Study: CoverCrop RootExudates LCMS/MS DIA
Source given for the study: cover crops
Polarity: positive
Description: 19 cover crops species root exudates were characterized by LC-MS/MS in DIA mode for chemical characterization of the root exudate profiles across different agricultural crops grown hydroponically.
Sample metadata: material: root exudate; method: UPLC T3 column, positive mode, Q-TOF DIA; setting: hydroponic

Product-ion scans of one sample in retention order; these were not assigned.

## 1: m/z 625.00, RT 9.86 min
Ion m/z = 172.170 211.112 589.314 380.259 278.248 371.163 201.047 279.093 254.249 515.263 195.093 290.248 411.094 280.206
Int. = 100 51 48 48 45 39 36 35 35 33 32 30 29 28

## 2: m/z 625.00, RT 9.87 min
Ion m/z = 589.313 380.257 172.170 211.112 278.248 371.164 201.046 279.094 515.263 290.248 195.092 133.087 609.372 254.248
Int. = 100 97 96 85 83 69 66 60 53 52 47 44 36 34

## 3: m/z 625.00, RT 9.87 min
Ion m/z = 589.314 211.112 380.258 278.248 371.163 279.094 201.046 290.248 133.087 172.169 515.261 429.283 195.093 475.304
Int. = 100 98 92 85 75 68 62 60 52 46 44 43 43 39

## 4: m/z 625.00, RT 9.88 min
Ion m/z = 211.112 278.248 380.258 589.314 371.163 201.047 279.094 290.248 429.282 133.086 237.128 501.262 276.232 515.262
Int. = 100 78 73 72 67 65 64 53 47 42 41 34 34 33

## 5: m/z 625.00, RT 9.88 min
Ion m/z = 211.112 278.247 371.163 335.198 201.046 279.093 380.258 290.247 429.281 133.087 589.314 237.128 590.359 453.293
Int. = 100 74 67 66 61 55 52 50 49 47 46 40 35 35

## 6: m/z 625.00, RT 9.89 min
Ion m/z = 335.198 211.112 278.247 279.093 201.047 371.162 290.247 429.283 133.087 516.443 590.360 237.127 380.260 475.304
Int. = 100 94 68 56 53 53 48 44 43 36 34 33 29 27

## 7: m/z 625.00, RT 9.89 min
Ion m/z = 335.198 211.112 278.248 279.094 201.046 371.163 133.087 290.248 516.440 545.288 429.283 237.128 336.202 590.362
Int. = 100 58 43 36 36 33 33 31 28 26 23 21 20 20

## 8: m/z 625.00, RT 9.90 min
Ion m/z = 335.198 211.112 278.248 133.086 545.287 371.162 201.046 279.094 290.248 336.202 516.441 475.303 453.291 319.222
Int. = 100 57 34 28 25 24 24 23 23 21 20 16 14 14

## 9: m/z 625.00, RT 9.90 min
Ion m/z = 335.198 211.111 278.248 133.087 545.287 201.047 336.201 371.162 290.248 279.093 520.337 225.126 475.303 196.088
Int. = 100 70 31 29 27 22 21 19 19 19 15 15 14 13

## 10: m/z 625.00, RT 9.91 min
Ion m/z = 211.112 335.198 196.089 133.087 278.248 545.288 520.339 589.314 371.163 153.069 201.046 225.128 336.202 212.115
Int. = 100 76 26 24 22 21 16 16 16 15 15 14 14 14

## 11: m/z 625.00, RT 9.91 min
Ion m/z = 211.112 196.088 335.198 153.069 212.115 168.093 589.313 152.062 133.086 278.248 327.250 545.287 520.339 279.094
Int. = 100 32 28 17 16 11 11 11 11 10 8 8 8 7

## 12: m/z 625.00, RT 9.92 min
Ion m/z = 211.112 196.088 153.070 212.115 168.093 152.062 335.198 589.313 167.085 193.101 197.092 327.251 133.086 228.232
Int. = 100 35 18 17 13 11 9 8 7 7 6 5 5 5
